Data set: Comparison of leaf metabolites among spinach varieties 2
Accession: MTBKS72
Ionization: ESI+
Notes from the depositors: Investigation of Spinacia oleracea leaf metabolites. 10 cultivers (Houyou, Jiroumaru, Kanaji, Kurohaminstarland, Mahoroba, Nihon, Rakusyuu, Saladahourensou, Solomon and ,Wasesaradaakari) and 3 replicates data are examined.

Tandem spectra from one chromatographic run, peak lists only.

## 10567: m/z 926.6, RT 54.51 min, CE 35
(309.3,4)
(335.4,10)
(340.9,4)
(345.5,6)
(385.4,6)
(468.0,4)
(475.4,4)
(491.2,11)
(493.3,7)
(511.6,5)
(515.6,6)
(553.1,4)
(567.5,12)
(585.6,100)
(598.0,6)
(729.2,13)
(743.7,4)
(747.0,11)

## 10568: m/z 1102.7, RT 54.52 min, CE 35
(339.4,8)
(485.3,15)
(486.3,22)
(487.2,6)
(607.3,6)
(608.4,9)
(647.3,25)
(648.4,27)
(665.4,77)
(666.4,100)
(892.4,13)
(893.5,8)
(971.5,8)
(989.4,5)
(1044.4,31)
(1074.5,8)
(1083.6,5)
(1084.6,54)

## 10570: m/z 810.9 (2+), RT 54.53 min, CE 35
(666.1,24)
(680.1,88)
(680.9,7)
(722.7,19)
(727.8,8)
(736.4,100)
(737.1,81)
(787.9,22)
(788.6,22)
(792.8,7)
(793.4,10)
(801.8,8)
(994.4,8)
(1065.6,14)
(1164.5,38)
(1165.6,14)
(1221.6,13)
(1222.7,8)

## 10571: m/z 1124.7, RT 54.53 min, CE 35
(994.6,3)
(995.6,6)
(1038.7,4)
(1065.7,36)
(1066.6,100)
(1067.7,2)
(1096.7,3)
(1105.7,7)
(1106.7,22)

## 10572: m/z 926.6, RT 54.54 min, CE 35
(297.1,3)
(337.4,9)
(341.3,7)
(368.4,5)
(377.4,6)
(475.5,4)
(483.6,4)
(493.7,12)
(501.5,4)
(549.2,5)
(567.4,51)
(571.2,7)
(583.5,5)
(585.6,100)
(646.2,5)
(729.4,4)
(746.0,8)
(839.7,5)

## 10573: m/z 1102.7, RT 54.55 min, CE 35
(339.3,9)
(485.4,20)
(486.3,22)
(607.4,11)
(608.3,14)
(647.3,28)
(648.3,30)
(665.3,87)
(666.3,100)
(892.0,8)
(892.7,11)
(893.6,9)
(971.5,8)
(989.5,10)
(1043.7,11)
(1044.6,24)
(1083.9,14)
(1084.7,50)

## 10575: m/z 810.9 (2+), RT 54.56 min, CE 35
(666.1,24)
(680.1,86)
(680.9,10)
(722.6,17)
(728.1,7)
(736.3,91)
(737.0,100)
(787.9,16)
(788.5,20)
(793.1,15)
(794.0,7)
(994.3,7)
(1065.5,15)
(1066.6,7)
(1164.5,31)
(1165.5,17)
(1221.6,10)
(1222.6,7)

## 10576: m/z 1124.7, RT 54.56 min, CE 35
(864.6,2)
(994.4,2)
(995.7,8)
(1038.7,5)
(1065.7,32)
(1066.7,100)
(1096.6,3)
(1105.9,8)
(1106.7,24)

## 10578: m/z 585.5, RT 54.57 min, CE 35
(213.3,5)
(309.2,5)
(333.3,6)
(335.3,7)
(337.5,7)
(429.3,5)
(447.3,7)
(461.4,9)
(473.5,5)
(475.5,22)
(487.6,8)
(489.3,6)
(493.5,48)
(501.4,8)
(511.5,20)
(529.5,6)
(549.5,7)
(567.4,100)

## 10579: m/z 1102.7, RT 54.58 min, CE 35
(339.3,7)
(485.3,19)
(486.3,29)
(487.3,7)
(607.3,7)
(608.3,9)
(633.2,7)
(647.3,29)
(648.3,21)
(665.3,74)
(666.3,100)
(892.5,11)
(893.5,9)
(971.5,7)
(989.5,11)
(1043.8,12)
(1044.5,24)
(1084.6,64)

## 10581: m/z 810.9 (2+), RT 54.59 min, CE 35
(538.3,3)
(666.1,14)
(679.8,29)
(680.5,27)
(722.6,12)
(727.7,5)
(736.6,100)
(737.4,11)
(788.1,22)
(793.0,4)
(801.7,5)
(994.5,5)
(1065.5,9)
(1066.4,3)
(1164.5,17)
(1165.5,8)
(1221.5,7)
(1222.6,5)

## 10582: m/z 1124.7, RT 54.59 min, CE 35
(994.5,3)
(995.7,8)
(1038.6,4)
(1065.6,32)
(1066.6,100)
(1067.7,2)
(1096.7,3)
(1105.8,8)
(1106.7,23)

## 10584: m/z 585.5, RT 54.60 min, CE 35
(309.3,5)
(335.3,8)
(337.4,6)
(381.4,5)
(391.3,5)
(435.3,5)
(461.3,7)
(475.5,25)
(483.5,5)
(487.5,9)
(489.4,5)
(493.4,49)
(501.5,5)
(511.4,21)
(515.3,5)
(529.5,10)
(549.5,7)
(567.5,100)

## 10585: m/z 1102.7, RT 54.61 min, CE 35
(339.1,7)
(485.3,24)
(486.3,24)
(487.3,6)
(504.3,5)
(607.5,8)
(608.4,8)
(647.4,25)
(648.3,29)
(665.3,89)
(666.3,100)
(891.4,5)
(892.5,12)
(893.5,8)
(971.5,11)
(1044.4,21)
(1074.6,5)
(1084.5,57)

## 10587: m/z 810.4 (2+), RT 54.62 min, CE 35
(666.1,16)
(679.8,36)
(680.5,22)
(722.7,12)
(727.9,5)
(736.6,100)
(737.4,11)
(788.1,18)
(789.0,4)
(793.4,9)
(802.0,3)
(994.4,3)
(1065.5,8)
(1066.5,4)
(1164.5,19)
(1165.6,8)
(1221.5,10)
(1222.6,6)

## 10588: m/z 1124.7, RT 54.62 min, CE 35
(863.6,2)
(994.6,6)
(995.7,7)
(1037.8,2)
(1038.6,3)
(1065.6,62)
(1066.6,100)
(1096.7,4)
(1105.7,15)
(1106.7,26)

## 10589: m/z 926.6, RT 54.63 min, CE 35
(305.3,4)
(353.5,4)
(379.3,4)
(395.4,5)
(425.8,3)
(433.3,4)
(445.5,5)
(447.3,4)
(493.2,9)
(567.5,14)
(585.5,100)
(624.9,5)
(692.3,3)
(729.3,7)
(767.5,3)
(839.4,3)
(885.4,3)
(919.8,3)

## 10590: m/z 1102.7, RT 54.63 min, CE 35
(339.2,6)
(485.3,17)
(486.2,19)
(607.4,6)
(608.4,6)
(647.3,22)
(648.4,29)
(665.3,91)
(666.3,100)
(892.1,15)
(893.5,6)
(971.5,10)
(989.3,5)
(1043.6,5)
(1044.5,20)
(1074.6,6)
(1084.0,9)
(1084.7,56)

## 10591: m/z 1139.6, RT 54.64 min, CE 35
(1010.5,4)
(1053.7,3)
(1081.6,100)
(1082.6,3)
(1111.7,3)
(1121.6,38)

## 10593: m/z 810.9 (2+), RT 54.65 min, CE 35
(666.1,16)
(680.1,79)
(681.0,6)
(722.6,21)
(727.7,6)
(736.3,100)
(737.0,83)
(787.8,15)
(788.5,15)
(793.2,13)
(794.0,7)
(801.7,11)
(994.5,6)
(1065.5,12)
(1164.5,30)
(1165.6,14)
(1221.6,10)
(1222.5,6)

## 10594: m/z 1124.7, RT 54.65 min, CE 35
(994.6,6)
(995.6,6)
(1037.7,2)
(1038.6,3)
(1065.7,75)
(1066.6,100)
(1067.7,3)
(1095.7,4)
(1096.7,4)
(1105.8,19)
(1106.7,23)

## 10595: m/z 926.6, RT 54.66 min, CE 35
(293.4,15)
(317.3,4)
(335.5,4)
(407.2,3)
(459.4,4)
(475.6,6)
(493.7,6)
(529.4,5)
(554.2,3)
(567.3,25)
(570.5,4)
(571.5,12)
(585.3,100)
(745.6,4)
(837.5,4)
(838.8,9)
(858.7,4)
(879.5,11)

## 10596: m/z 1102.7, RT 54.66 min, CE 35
(339.2,10)
(485.3,24)
(486.3,24)
(607.3,9)
(608.5,6)
(647.3,38)
(648.4,38)
(665.3,100)
(666.3,71)
(746.4,6)
(891.4,8)
(892.5,10)
(971.5,10)
(989.5,6)
(1043.7,10)
(1044.4,21)
(1083.6,14)
(1084.7,42)

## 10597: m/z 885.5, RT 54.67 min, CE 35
(547.3,52)
(575.2,3)
(579.4,4)
(607.3,100)
(857.6,16)

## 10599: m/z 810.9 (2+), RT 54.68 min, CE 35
(666.1,29)
(680.1,85)
(680.9,9)
(722.7,21)
(727.8,12)
(736.4,100)
(737.0,88)
(788.2,40)
(793.2,15)
(794.0,7)
(801.7,7)
(994.4,8)
(1065.6,10)
(1066.5,7)
(1164.6,32)
(1165.6,16)
(1221.6,11)
(1222.7,9)

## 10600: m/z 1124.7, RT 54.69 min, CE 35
(994.7,5)
(995.6,8)
(1038.7,4)
(1065.6,69)
(1066.6,100)
(1095.7,2)
(1096.7,3)
(1105.7,13)
(1106.7,25)

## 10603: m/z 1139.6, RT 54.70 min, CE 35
(1010.5,3)
(1053.6,3)
(1081.6,100)
(1082.6,2)
(1111.6,4)
(1121.6,36)

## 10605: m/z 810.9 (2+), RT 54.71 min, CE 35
(666.1,20)
(679.9,65)
(680.5,35)
(722.6,21)
(723.5,6)
(727.7,9)
(736.3,100)
(737.0,96)
(788.2,34)
(793.4,8)
(801.7,9)
(994.5,7)
(1065.5,11)
(1066.6,7)
(1164.6,36)
(1165.6,14)
(1221.6,15)
(1222.6,7)

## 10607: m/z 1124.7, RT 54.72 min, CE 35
(864.6,2)
(898.6,2)
(994.5,7)
(995.7,6)
(1037.6,2)
(1038.6,3)
(1065.7,78)
(1066.6,100)
(1067.7,2)
(1095.7,3)
(1096.7,4)
(1105.7,17)
(1106.6,28)

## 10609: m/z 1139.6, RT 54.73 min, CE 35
(1010.7,4)
(1053.8,2)
(1081.6,100)
(1082.7,2)
(1111.6,3)
(1121.6,39)

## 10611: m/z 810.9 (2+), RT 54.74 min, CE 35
(666.0,13)
(679.8,27)
(680.5,30)
(722.4,9)
(723.3,5)
(727.6,4)
(736.6,100)
(737.5,11)
(788.1,17)
(793.3,8)
(801.6,4)
(994.5,4)
(1065.5,8)
(1066.5,5)
(1164.6,17)
(1165.6,9)
(1221.5,8)
(1222.5,5)

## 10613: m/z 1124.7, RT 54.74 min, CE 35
(994.6,5)
(995.6,7)
(1037.7,2)
(1038.7,4)
(1065.6,63)
(1066.6,100)
(1067.8,2)
(1095.8,3)
(1096.8,3)
(1105.7,16)
(1106.7,24)

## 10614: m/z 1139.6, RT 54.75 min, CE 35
(1010.6,5)
(1053.6,3)
(1081.6,100)
(1111.6,3)
(1121.6,36)

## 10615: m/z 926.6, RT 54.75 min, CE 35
(303.5,4)
(325.3,18)
(353.5,5)
(393.7,3)
(411.3,7)
(431.1,7)
(487.5,5)
(489.3,4)
(567.5,8)
(569.4,3)
(570.3,5)
(571.3,14)
(585.4,100)
(589.0,3)
(705.5,6)
(729.3,30)
(831.9,8)
(910.0,4)

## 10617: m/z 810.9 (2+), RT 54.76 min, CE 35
(665.9,10)
(666.6,8)
(680.2,51)
(722.7,14)
(727.8,5)
(736.6,100)
(737.4,13)
(787.9,10)
(788.6,8)
(793.2,6)
(801.8,4)
(994.5,5)
(1065.4,7)
(1066.4,6)
(1164.6,17)
(1165.6,8)
(1221.6,8)
(1222.7,4)

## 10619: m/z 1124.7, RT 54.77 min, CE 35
(864.6,3)
(994.6,5)
(995.6,8)
(1037.7,2)
(1038.7,4)
(1065.8,64)
(1066.7,100)
(1067.7,2)
(1095.7,2)
(1096.8,5)
(1105.8,14)
(1106.7,25)

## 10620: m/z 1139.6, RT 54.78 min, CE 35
(1010.7,4)
(1053.6,3)
(1081.6,100)
(1082.7,2)
(1111.6,2)
(1121.6,36)

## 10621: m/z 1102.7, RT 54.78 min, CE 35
(339.2,8)
(485.3,26)
(486.3,21)
(504.3,6)
(607.2,7)
(608.3,10)
(647.4,30)
(648.4,28)
(665.3,100)
(666.3,75)
(892.3,16)
(893.3,7)
(971.1,9)
(989.6,5)
(1043.6,9)
(1044.6,22)
(1083.7,17)
(1084.6,41)

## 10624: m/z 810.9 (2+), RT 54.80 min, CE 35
(665.8,8)
(666.6,7)
(680.2,55)
(722.4,6)
(723.1,9)
(727.7,4)
(736.6,100)
(737.4,13)
(788.1,20)
(793.5,10)
(801.8,5)
(994.4,4)
(1065.4,9)
(1066.4,4)
(1164.6,17)
(1165.5,11)
(1221.6,6)
(1222.7,6)

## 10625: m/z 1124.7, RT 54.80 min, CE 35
(863.5,3)
(994.6,6)
(995.7,8)
(1037.7,3)
(1038.7,3)
(1065.6,86)
(1066.6,100)
(1095.7,3)
(1096.7,4)
(1105.7,20)
(1106.7,26)

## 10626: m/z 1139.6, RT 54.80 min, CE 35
(1010.5,4)
(1053.6,3)
(1081.6,100)
(1111.7,2)
(1121.6,40)

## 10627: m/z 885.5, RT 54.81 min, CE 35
(547.3,53)
(575.4,3)
(579.4,5)
(607.2,100)
(857.6,17)

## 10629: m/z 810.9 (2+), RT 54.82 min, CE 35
(665.8,11)
(666.6,15)
(680.2,94)
(722.6,23)
(727.7,8)
(736.3,100)
(737.0,84)
(787.9,25)
(788.8,11)
(793.2,11)
(794.0,7)
(801.7,9)
(994.5,7)
(1065.5,13)
(1164.5,24)
(1165.6,15)
(1221.6,10)
(1222.6,8)

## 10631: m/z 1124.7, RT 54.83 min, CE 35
(863.6,2)
(994.6,8)
(995.6,7)
(1037.6,4)
(1038.6,3)
(1065.7,97)
(1066.7,100)
(1095.7,4)
(1096.7,4)
(1105.7,23)
(1106.7,29)

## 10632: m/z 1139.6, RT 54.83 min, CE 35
(1010.5,3)
(1053.7,3)
(1081.6,100)
(1111.6,2)
(1121.6,37)

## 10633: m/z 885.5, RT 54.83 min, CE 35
(547.3,55)
(575.2,3)
(579.4,5)
(607.3,100)
(857.6,16)

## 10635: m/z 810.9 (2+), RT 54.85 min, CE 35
(666.1,11)
(679.8,32)
(680.5,31)
(722.7,17)
(727.8,6)
(736.5,100)
(737.4,11)
(787.9,15)
(788.6,11)
(793.3,13)
(794.2,4)
(1065.4,8)
(1066.4,5)
(1164.6,19)
(1165.6,10)
(1166.6,3)
(1221.6,8)
(1222.7,4)

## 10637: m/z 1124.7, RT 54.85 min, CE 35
(994.7,4)
(995.6,7)
(1038.7,4)
(1065.6,35)
(1066.6,100)
(1096.6,3)
(1105.8,9)
(1106.7,23)

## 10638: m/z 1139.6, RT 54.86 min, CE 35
(1010.6,4)
(1053.7,4)
(1081.6,100)
(1082.6,2)
(1111.7,3)
(1121.6,38)

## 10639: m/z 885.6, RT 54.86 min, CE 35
(547.3,55)
(575.3,4)
(579.5,4)
(607.3,100)
(857.6,18)

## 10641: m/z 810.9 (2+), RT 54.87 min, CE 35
(666.1,22)
(680.1,96)
(680.9,8)
(722.7,25)
(727.7,7)
(736.3,100)
(737.1,95)
(787.9,16)
(788.6,20)
(793.3,13)
(801.6,6)
(994.3,7)
(1065.5,13)
(1066.6,6)
(1164.6,36)
(1165.6,17)
(1221.6,12)
(1222.5,8)

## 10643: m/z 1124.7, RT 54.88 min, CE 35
(863.4,2)
(994.6,7)
(995.6,6)
(1037.6,3)
(1038.7,4)
(1065.7,75)
(1066.6,100)
(1067.7,2)
(1095.6,2)
(1096.7,4)
(1105.7,18)
(1106.7,28)

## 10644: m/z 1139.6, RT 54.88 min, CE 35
(1010.5,5)
(1053.6,2)
(1081.6,100)
(1111.6,4)
(1121.6,34)

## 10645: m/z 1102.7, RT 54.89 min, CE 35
(339.1,6)
(485.4,15)
(486.3,18)
(487.2,6)
(504.2,9)
(607.4,9)
(608.4,7)
(647.3,17)
(648.3,24)
(665.2,76)
(666.3,100)
(892.5,7)
(971.5,7)
(989.5,8)
(1043.5,7)
(1044.4,20)
(1074.6,7)
(1084.6,37)

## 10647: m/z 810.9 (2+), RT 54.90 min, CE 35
(666.1,10)
(680.1,44)
(680.9,8)
(722.6,10)
(727.8,6)
(736.6,100)
(737.4,10)
(788.3,18)
(789.0,3)
(793.1,8)
(794.0,3)
(801.8,4)
(1065.5,5)
(1066.5,3)
(1164.5,16)
(1165.6,9)
(1221.6,8)
(1222.6,3)

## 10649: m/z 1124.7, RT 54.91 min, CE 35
(899.7,2)
(994.6,4)
(995.6,7)
(1037.7,2)
(1038.6,3)
(1065.6,62)
(1066.6,100)
(1095.6,2)
(1096.7,4)
(1105.8,15)
(1106.7,23)

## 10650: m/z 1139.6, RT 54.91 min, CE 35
(1010.5,4)
(1053.6,3)
(1081.6,100)
(1121.6,40)

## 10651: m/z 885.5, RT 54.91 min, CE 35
(547.3,56)
(575.4,3)
(579.4,4)
(607.3,100)
(857.6,19)

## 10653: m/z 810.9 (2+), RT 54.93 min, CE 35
(308.2,4)
(665.9,7)
(666.6,9)
(680.1,48)
(681.0,5)
(722.6,13)
(736.6,100)
(737.4,16)
(788.1,20)
(793.2,8)
(794.1,4)
(801.8,5)
(1065.5,7)
(1066.5,6)
(1164.6,20)
(1165.6,9)
(1221.5,8)
(1222.7,5)

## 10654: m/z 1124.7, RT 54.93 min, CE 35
(863.6,2)
(864.6,2)
(994.6,6)
(995.7,8)
(1037.6,3)
(1038.6,3)
(1065.6,69)
(1066.6,100)
(1067.7,2)
(1095.7,2)
(1096.6,4)
(1105.7,17)
(1106.7,25)

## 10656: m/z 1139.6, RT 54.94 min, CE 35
(1010.6,4)
(1053.5,3)
(1081.6,100)
(1082.5,2)
(1111.7,4)
(1121.6,41)

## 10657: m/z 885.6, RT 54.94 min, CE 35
(547.3,61)
(575.2,3)
(579.3,5)
(606.6,9)
(607.3,100)
(857.7,18)

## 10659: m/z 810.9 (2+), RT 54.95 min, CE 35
(665.9,10)
(666.6,11)
(680.1,85)
(681.1,9)
(722.4,15)
(723.0,10)
(727.7,7)
(736.4,100)
(737.0,72)
(788.1,33)
(793.2,10)
(794.0,8)
(994.5,9)
(1065.6,13)
(1066.5,7)
(1164.6,33)
(1165.6,16)
(1221.5,11)

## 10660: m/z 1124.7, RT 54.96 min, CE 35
(863.5,2)
(864.6,3)
(994.6,6)
(995.6,8)
(1037.8,3)
(1038.7,4)
(1065.7,80)
(1066.7,100)
(1095.7,3)
(1096.8,4)
(1105.7,18)
(1106.7,27)

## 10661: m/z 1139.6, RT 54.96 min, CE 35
(914.6,2)
(1010.6,4)
(1053.7,2)
(1081.6,100)
(1082.6,2)
(1111.6,2)
(1121.6,39)

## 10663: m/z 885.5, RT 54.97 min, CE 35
(547.3,53)
(575.3,3)
(579.4,5)
(607.3,100)
(857.6,18)

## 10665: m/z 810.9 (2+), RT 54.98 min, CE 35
(666.0,11)
(666.8,4)
(680.1,63)
(722.5,14)
(736.5,100)
(737.5,14)
(788.1,16)
(792.9,4)
(793.7,8)
(801.6,6)
(994.5,4)
(1065.5,9)
(1066.5,5)
(1164.5,17)
(1165.5,11)
(1166.7,3)
(1221.6,8)
(1222.7,6)

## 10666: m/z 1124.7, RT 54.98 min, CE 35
(898.6,2)
(994.6,7)
(995.7,5)
(1037.7,3)
(1038.8,3)
(1065.7,81)
(1066.7,100)
(1095.7,3)
(1096.7,4)
(1105.7,19)
(1106.7,25)

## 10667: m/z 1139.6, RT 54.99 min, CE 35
(1010.5,3)
(1053.7,3)
(1081.6,100)
(1082.6,3)
(1111.6,4)
(1121.6,36)

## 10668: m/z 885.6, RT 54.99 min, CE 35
(547.3,56)
(575.4,3)
(579.4,4)
(607.3,100)
(857.5,17)

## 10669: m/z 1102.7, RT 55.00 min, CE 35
(485.4,32)
(486.3,17)
(487.1,6)
(607.3,8)
(608.2,6)
(647.4,27)
(648.3,21)
(665.3,100)
(666.4,81)
(891.9,12)
(892.7,13)
(971.5,7)
(988.9,7)
(1043.4,8)
(1044.5,19)
(1074.5,7)
(1083.6,16)
(1084.7,48)

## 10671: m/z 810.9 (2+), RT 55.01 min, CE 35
(665.8,10)
(666.5,13)
(679.9,45)
(680.5,32)
(722.7,24)
(727.7,5)
(736.3,100)
(737.0,78)
(788.1,31)
(793.2,12)
(793.8,7)
(994.5,7)
(1065.5,9)
(1164.5,26)
(1165.5,18)
(1166.7,5)
(1221.5,9)
(1222.6,7)

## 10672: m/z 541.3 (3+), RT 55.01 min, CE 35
(491.6,13)
(498.0,5)
(509.9,11)
(525.9,8)
(680.2,5)
(736.8,100)
(737.5,9)

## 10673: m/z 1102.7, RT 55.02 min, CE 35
(339.2,7)
(485.3,20)
(486.3,18)
(504.4,7)
(607.4,11)
(608.5,9)
(647.3,23)
(648.3,26)
(665.3,100)
(666.3,100)
(745.3,6)
(892.5,13)
(893.5,6)
(971.5,10)
(989.5,8)
(1044.6,22)
(1083.5,8)
(1084.7,46)
